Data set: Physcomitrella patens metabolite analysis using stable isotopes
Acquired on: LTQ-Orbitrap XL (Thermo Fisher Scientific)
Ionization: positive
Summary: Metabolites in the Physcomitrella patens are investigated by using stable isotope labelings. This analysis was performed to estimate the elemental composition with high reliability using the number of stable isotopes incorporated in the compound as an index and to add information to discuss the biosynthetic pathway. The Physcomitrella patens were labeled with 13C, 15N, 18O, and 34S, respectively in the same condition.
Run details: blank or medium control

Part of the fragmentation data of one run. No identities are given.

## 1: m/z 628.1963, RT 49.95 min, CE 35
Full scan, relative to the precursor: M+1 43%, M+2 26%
191.0776 6
207.1259 21
223.1161 40
297.0587 4
355.0815 30
370.9312 100
388.8159 4
429.0764 4
444.9598 37
591.9216 6
592.6998 37
609.1080 6
609.8190 6
610.6894 6

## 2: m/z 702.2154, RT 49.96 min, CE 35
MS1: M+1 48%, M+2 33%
223.1061 17
267.1307 15
281.1152 19
296.8527 13
341.1743 19
355.1277 39
370.9539 48
428.9877 100
444.9028 82
665.6412 26
666.6229 49
683.6028 28
684.6124 16
685.3579 12

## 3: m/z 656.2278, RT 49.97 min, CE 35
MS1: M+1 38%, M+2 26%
207.1339 14
223.0259 19
267.0918 13
296.9446 10
355.0779 59
370.9555 100
429.1298 10
444.5173 8
445.1479 25
574.2943 4
592.5898 18
637.3950 11
638.3900 7
639.2217 9

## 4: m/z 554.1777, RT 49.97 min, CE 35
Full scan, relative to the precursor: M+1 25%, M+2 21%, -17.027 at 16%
327.3757 10
341.1873 8
355.0397 8
371.0351 100
480.4705 7
490.0794 7
491.4388 20
508.2104 9
509.2076 35
518.6814 32
519.3693 6
535.4765 36
536.3494 94
537.3694 13

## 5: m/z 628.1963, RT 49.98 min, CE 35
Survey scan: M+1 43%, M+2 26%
223.0512 38
355.0786 31
356.1032 47
371.1077 64
372.1093 100
415.2515 21
429.2996 24
430.1373 23
445.4386 55
565.2160 39
592.9975 23
593.7979 71
610.8848 86
611.7011 26

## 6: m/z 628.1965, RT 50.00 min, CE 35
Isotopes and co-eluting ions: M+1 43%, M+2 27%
191.0926 6
207.1319 19
223.1121 41
240.7724 4
267.1070 4
296.9281 6
355.2154 28
371.0094 100
444.9071 37
563.1387 3
591.8434 7
592.7256 36
609.4423 9
610.4066 4

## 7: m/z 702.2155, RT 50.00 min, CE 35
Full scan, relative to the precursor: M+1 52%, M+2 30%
223.0728 15
267.0966 15
281.1354 22
297.1024 15
341.1360 23
355.0604 35
371.0942 47
429.0075 100
444.8851 85
666.1060 47
666.7911 31
683.5656 11
684.2964 22
685.1174 17

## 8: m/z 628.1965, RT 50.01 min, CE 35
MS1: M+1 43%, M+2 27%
207.1022 23
223.2125 22
355.1890 41
356.1834 46
371.0019 48
371.8149 100
429.1183 25
444.8735 22
445.8096 32
565.1707 23
582.9096 21
593.6966 81
610.3654 26
611.1558 80

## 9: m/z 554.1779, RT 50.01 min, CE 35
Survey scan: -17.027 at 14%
176.9380 6
207.1156 7
355.2224 13
371.0470 42
491.3270 15
494.3649 7
507.8593 14
509.3565 48
512.6501 7
513.3348 7
517.6899 6
518.9482 22
535.5456 43
536.4333 100

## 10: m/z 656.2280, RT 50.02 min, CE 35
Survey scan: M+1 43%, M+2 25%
207.1255 14
223.0709 30
267.0689 13
281.0912 7
296.9705 7
355.0767 70
370.4468 9
371.0748 100
429.0447 14
444.9933 50
592.5672 24
637.4687 11
638.4561 6
639.2015 11

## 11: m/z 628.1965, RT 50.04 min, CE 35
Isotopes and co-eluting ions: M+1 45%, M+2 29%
191.0765 5
207.1712 20
223.0970 38
355.0500 31
370.9547 100
388.7938 4
429.0468 5
444.9749 38
563.2599 5
591.8763 6
592.6880 36
608.6429 5
609.6484 9
610.6827 6

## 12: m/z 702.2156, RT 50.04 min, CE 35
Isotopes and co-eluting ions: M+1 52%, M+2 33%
223.1314 13
267.1699 14
281.1143 20
341.1140 22
355.1831 39
371.1001 54
428.5071 13
429.1461 93
444.9328 100
665.9792 22
666.6675 67
683.5655 18
684.3373 10
685.1599 19

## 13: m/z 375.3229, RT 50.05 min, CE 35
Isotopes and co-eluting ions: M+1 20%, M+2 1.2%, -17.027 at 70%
125.0668 20
135.1187 18
153.1507 9
170.1515 16
171.0973 25
172.0929 100
173.0727 5
187.9164 85
215.9180 36
217.1771 14
261.2985 5
284.2594 6
357.1653 13
359.1591 27

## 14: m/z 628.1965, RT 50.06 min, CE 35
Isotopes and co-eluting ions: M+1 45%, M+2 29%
223.1731 24
224.1611 23
355.0283 37
356.1525 43
371.1007 68
371.9993 100
429.1800 16
445.1489 22
446.0357 33
564.9716 21
583.2696 15
593.6154 70
610.2744 27
611.0670 73

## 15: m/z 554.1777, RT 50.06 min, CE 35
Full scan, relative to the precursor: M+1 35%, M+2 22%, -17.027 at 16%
301.1515 6
355.0353 12
371.0094 69
473.2747 9
491.1431 27
508.8681 20
509.5034 20
518.2254 12
518.9550 25
522.4460 6
534.2942 6
535.4293 34
536.3680 100
537.3104 16

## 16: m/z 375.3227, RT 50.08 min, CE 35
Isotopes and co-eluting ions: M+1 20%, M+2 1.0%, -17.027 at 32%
125.1005 21
135.0986 13
142.1520 34
172.1113 100
173.2198 7
187.2245 9
187.9974 63
216.0850 26
217.1443 11
311.2916 6
329.1138 28
357.1709 9
358.1304 43
359.1393 16

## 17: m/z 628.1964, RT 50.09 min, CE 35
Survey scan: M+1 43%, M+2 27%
191.1084 5
207.1346 19
223.0962 30
267.0820 10
297.1331 5
355.1755 41
370.9591 100
375.3855 5
445.0536 40
564.2120 9
592.0209 6
592.8232 46
609.5126 22
610.3195 16

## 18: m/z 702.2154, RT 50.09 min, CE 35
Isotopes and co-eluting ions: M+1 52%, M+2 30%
223.0431 16
267.0149 11
281.0432 22
296.9333 10
341.0884 20
355.0780 32
371.0211 49
429.1075 100
445.0544 80
666.0212 15
666.6600 54
683.3956 14
684.1036 15
685.0866 18

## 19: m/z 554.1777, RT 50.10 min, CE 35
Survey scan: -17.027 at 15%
301.1367 7
326.3022 10
327.1662 6
336.7475 7
370.9680 69
473.2364 11
491.3475 24
508.4778 13
509.4013 23
518.8438 13
522.5898 8
535.3763 27
536.3272 100
537.2310 14

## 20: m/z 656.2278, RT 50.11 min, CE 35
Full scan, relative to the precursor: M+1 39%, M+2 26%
207.1637 10
223.1486 26
267.0998 10
355.1836 57
371.0028 100
388.6945 6
429.0501 10
444.9693 40
592.2537 12
592.8943 12
610.2021 4
637.3430 11
638.5098 6
639.2485 9

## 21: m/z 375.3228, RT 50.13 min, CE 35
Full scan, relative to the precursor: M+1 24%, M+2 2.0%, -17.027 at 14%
125.1540 15
135.1700 11
153.0989 8
155.1504 42
170.1856 12
172.1590 100
173.1028 10
188.0041 58
215.9425 27
217.2282 12
329.1098 28
357.1563 13
358.1417 41
359.0963 10

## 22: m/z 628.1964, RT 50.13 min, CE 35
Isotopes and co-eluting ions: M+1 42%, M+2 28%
207.0437 24
223.0715 41
267.1044 8
281.1009 9
296.9670 5
355.2128 48
371.1152 100
375.3756 7
429.0082 7
445.0701 49
564.8979 6
592.6157 43
609.3165 22
610.2720 22

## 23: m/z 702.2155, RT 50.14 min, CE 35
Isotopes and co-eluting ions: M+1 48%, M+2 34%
223.1805 12
267.0897 11
281.1249 21
296.8908 18
341.1077 19
355.0381 27
371.0977 43
428.9841 100
444.9897 78
666.0752 38
666.7462 39
683.9277 16
684.8205 10
685.4531 11

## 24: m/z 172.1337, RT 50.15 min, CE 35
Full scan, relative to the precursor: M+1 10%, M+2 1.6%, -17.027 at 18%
154.9994 100

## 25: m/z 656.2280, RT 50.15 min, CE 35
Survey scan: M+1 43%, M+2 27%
207.2234 10
223.1285 24
267.1110 9
281.1143 5
296.7252 5
355.0010 53
371.0197 100
429.2029 10
444.9758 45
592.5207 20
609.9302 4
637.5123 14
638.5855 11
639.3687 8

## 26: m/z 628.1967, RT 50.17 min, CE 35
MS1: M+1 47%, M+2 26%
191.0285 6
207.1764 17
223.1834 36
267.1870 4
297.0073 3
355.1013 25
371.0458 100
388.8409 4
428.9834 3
444.9986 38
591.8099 5
592.7147 33
609.6402 7
610.4938 5

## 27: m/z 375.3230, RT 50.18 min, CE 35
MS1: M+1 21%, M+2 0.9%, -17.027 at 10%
109.1292 8
117.1396 4
125.0701 20
135.1538 16
155.1282 31
171.1774 16
172.1307 100
187.9705 61
216.0841 21
217.1216 11
330.0731 5
344.1774 7
357.3759 8
359.0751 27

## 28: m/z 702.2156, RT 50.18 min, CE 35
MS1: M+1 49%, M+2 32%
223.1590 17
267.0184 14
281.1303 13
297.1860 13
341.2129 19
355.1276 31
370.9999 48
429.0928 100
444.9951 89
665.5087 13
666.6641 51
683.6049 18
684.5556 15
685.2659 16

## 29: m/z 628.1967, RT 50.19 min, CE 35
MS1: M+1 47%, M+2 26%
207.0559 20
223.1188 30
223.9922 22
355.0587 45
356.0471 54
370.9918 77
372.1040 59
428.9763 28
445.1057 20
445.9568 33
565.1010 34
593.3467 67
610.2167 32
611.1937 100

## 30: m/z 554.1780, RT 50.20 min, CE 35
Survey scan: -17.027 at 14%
300.8323 6
340.8664 7
354.8453 10
371.0077 81
425.3729 11
473.3009 12
491.5087 26
507.6923 7
509.2943 39
511.6043 7
519.0614 46
535.7256 100
536.5212 71
537.5755 8

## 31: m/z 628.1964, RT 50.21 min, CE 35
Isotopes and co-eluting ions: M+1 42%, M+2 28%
191.0102 6
207.0696 18
223.0842 36
240.8209 4
267.1728 3
296.9629 4
355.0732 30
370.9894 100
429.0648 3
444.9404 38
592.0666 6
592.7247 30
609.3026 7
610.2615 7

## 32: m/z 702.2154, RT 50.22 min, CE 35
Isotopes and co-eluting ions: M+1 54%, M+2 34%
223.0383 11
267.1326 11
281.1211 19
296.9367 13
341.1251 18
355.0598 24
371.0656 38
428.9700 100
444.9650 79
665.8538 10
666.5314 52
682.9905 13
683.9316 19
685.2934 17

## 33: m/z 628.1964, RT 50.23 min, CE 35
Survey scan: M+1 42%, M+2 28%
207.1239 30
223.2282 53
297.1024 24
355.0271 30
356.1701 71
370.9789 64
372.0085 100
429.3020 39
445.9930 34
565.2467 39
593.1769 52
593.8934 52
610.0375 22
611.1260 96

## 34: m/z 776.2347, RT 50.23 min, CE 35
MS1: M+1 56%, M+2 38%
267.1710 16
281.1027 100
341.1242 32
355.1403 16
371.1735 36
428.9084 64
444.9267 28
502.8282 99
518.7365 32
739.7817 15
740.6505 89
757.6673 17
758.6531 22
759.6034 48

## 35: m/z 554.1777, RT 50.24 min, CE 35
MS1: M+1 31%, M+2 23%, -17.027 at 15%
297.1144 9
301.2013 8
327.2739 15
370.9443 53
473.0272 15
490.7687 14
491.4265 24
508.2037 11
509.3513 39
518.1898 21
519.1267 16
535.7371 57
536.4556 100
537.4197 9

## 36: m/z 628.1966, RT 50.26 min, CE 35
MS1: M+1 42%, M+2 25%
191.0637 5
207.0002 17
223.0727 36
240.7517 4
297.0454 4
355.1332 27
370.9486 100
388.6573 4
444.8939 35
591.7676 4
592.6463 30
608.4803 3
609.3396 6
610.1635 7

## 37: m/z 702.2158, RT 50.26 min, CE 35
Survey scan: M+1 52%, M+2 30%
223.1092 18
267.1739 16
281.1563 16
296.9386 13
341.1184 18
355.0743 34
371.0190 61
429.0023 100
444.9169 90
666.3288 46
667.0310 12
683.6058 24
684.3654 10
685.2991 19

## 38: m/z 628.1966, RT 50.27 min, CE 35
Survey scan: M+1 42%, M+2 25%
207.0134 26
223.0389 40
355.1401 24
356.1851 25
371.0323 52
371.9553 100
429.0511 32
445.9916 40
547.3779 28
565.2853 34
583.1565 23
593.5308 72
610.5386 72
611.4055 31

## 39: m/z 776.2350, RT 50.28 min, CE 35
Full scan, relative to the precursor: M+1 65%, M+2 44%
281.0704 100
297.1127 14
341.1173 28
355.2147 35
370.9629 54
429.0422 78
445.0510 37
502.3599 13
503.0016 86
518.9679 38
739.5884 15
740.4492 88
758.4946 14
759.3604 52

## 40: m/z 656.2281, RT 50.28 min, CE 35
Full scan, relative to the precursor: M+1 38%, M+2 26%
207.1776 16
223.1534 24
266.9957 16
281.1315 6
355.0703 55
370.4496 19
371.1004 100
429.2527 8
445.0829 37
592.3907 15
593.2709 6
637.5811 10
638.4241 6
639.3534 6

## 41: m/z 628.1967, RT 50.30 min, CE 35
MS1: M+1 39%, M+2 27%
191.0368 5
207.0652 17
223.1403 35
240.8378 4
267.0881 4
296.9598 4
355.0693 27
370.9862 100
429.0165 4
444.8943 36
592.0769 8
592.7615 33
609.3486 7
610.3608 6

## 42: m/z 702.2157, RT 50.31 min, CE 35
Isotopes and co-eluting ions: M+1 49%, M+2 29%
223.0755 12
267.1176 13
281.1464 17
296.9904 15
341.2501 17
355.0938 30
371.0201 51
415.3087 10
429.0629 100
444.9365 85
666.6326 56
683.4203 21
684.5626 10
685.4285 10

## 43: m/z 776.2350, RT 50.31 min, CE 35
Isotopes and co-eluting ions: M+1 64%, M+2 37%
267.0897 18
281.1578 83
297.0622 18
341.1772 22
355.2206 44
371.1573 40
429.0391 54
445.0338 55
502.8283 100
518.7135 41
740.0685 48
740.8143 44
758.8319 18
759.4724 66

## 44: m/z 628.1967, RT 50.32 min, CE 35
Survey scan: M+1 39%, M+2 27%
223.0650 37
355.0790 40
356.1182 51
370.9927 78
372.0083 100
430.1837 23
445.7195 59
547.3973 36
565.1842 39
583.1628 49
593.3365 70
594.0516 22
610.2847 51
611.3310 77

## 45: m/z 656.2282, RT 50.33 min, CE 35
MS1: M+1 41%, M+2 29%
207.1575 14
223.1171 27
267.1972 14
281.0839 4
355.1369 53
370.9608 100
429.0357 15
445.0175 39
592.4766 20
610.5433 4
636.9473 6
637.6659 10
638.6614 7
639.4083 6

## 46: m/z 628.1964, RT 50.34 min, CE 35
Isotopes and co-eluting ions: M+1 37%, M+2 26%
191.0959 5
207.0821 18
223.0859 37
296.9629 5
355.2234 28
370.9731 100
374.3038 5
388.7072 5
444.4175 5
445.0721 36
591.9568 7
592.8371 37
609.2674 8
610.2435 9

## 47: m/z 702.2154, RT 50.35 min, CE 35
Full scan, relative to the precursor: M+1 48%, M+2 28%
223.1055 11
267.0245 13
281.1876 22
297.0150 12
341.0852 17
355.1688 32
370.9297 42
429.0536 100
444.9202 83
665.9628 27
666.7487 42
683.4299 17
684.4945 15
685.2973 18

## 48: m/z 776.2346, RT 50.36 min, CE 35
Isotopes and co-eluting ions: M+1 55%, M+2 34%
281.0670 100
296.9377 24
324.9687 15
340.9991 23
355.0846 35
370.9872 33
429.0992 63
445.1317 38
502.8786 95
740.0069 46
740.8196 41
757.8460 15
758.7348 19
759.5552 40

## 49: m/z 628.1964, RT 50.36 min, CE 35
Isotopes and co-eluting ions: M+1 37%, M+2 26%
207.1465 20
223.1842 43
355.0715 25
356.1590 34
370.9843 61
372.0602 100
429.1622 33
446.0281 49
547.1650 20
565.3167 22
583.3953 31
593.4023 59
610.2838 27
611.2820 79

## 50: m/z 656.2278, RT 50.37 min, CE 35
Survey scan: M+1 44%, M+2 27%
207.1672 10
223.1323 28
267.0380 12
281.0387 6
355.1968 64
370.9402 100
429.1342 7
444.9523 52
574.4725 5
592.6779 16
610.2790 5
637.4045 14
638.3889 11
639.3760 7

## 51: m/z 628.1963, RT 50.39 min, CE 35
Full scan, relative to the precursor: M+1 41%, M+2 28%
191.0955 5
207.1728 20
223.0956 36
355.0734 27
370.9628 100
388.6935 6
429.1048 4
444.9743 39
563.3291 4
592.1360 7
592.7940 32
608.4619 4
609.4556 8
610.3589 6

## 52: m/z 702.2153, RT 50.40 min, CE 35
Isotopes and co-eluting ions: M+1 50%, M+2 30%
223.0400 16
267.1332 13
281.0701 13
297.2621 12
341.0983 20
355.0640 31
370.9465 45
397.2462 13
429.1420 100
444.9596 94
666.5241 68
683.4500 9
684.2382 13
685.2285 19

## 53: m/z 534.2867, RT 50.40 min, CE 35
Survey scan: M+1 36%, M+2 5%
293.1149 6
369.0785 11
383.1880 7
489.0883 100

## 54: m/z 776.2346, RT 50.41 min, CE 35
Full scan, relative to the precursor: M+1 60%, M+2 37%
265.1703 16
267.1683 15
281.0659 82
341.1097 25
354.9902 29
371.0345 51
429.1525 73
444.9094 36
502.8376 100
518.8217 26
739.8401 43
740.5720 60
757.4012 21
759.4754 59

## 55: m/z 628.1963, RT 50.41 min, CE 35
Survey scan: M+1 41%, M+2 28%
207.2640 26
223.0733 27
224.1557 26
355.0408 21
356.1638 34
371.0809 77
371.9773 91
429.0655 42
445.9881 34
565.4335 42
583.1435 51
593.5362 100
610.0978 23
611.0970 74

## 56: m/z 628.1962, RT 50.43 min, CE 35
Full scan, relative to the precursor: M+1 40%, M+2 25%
191.0486 5
207.1628 19
223.0804 37
240.7892 4
297.0171 3
355.0671 30
370.9977 100
388.6832 4
429.0238 4
444.9378 41
592.0638 6
592.7536 36
609.2403 7
610.0878 8

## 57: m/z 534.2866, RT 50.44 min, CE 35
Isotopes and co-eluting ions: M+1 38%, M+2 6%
293.1031 6
369.1428 12
383.1822 7
489.1019 100

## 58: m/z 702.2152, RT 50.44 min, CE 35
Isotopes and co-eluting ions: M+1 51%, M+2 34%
223.0562 13
267.0063 16
281.2884 26
297.0237 10
341.0494 26
355.0536 36
370.9644 53
429.1023 100
444.9845 100
666.1334 39
666.7894 31
683.2543 20
684.2115 14
685.2524 15

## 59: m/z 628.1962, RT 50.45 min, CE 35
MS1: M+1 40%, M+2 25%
223.1430 39
355.1292 32
356.2145 61
370.9283 66
371.9766 85
429.0461 35
444.9429 35
446.0309 46
547.1882 29
564.9346 38
583.2446 100
593.3936 83
610.3218 50
611.2969 82

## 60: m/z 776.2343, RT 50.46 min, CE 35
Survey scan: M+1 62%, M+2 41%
267.0676 18
281.1170 81
341.1105 35
355.1185 44
371.0720 51
429.0300 54
445.0311 56
502.9609 92
518.8412 20
740.3283 100
740.9426 42
757.3334 13
758.6154 24
759.4597 53
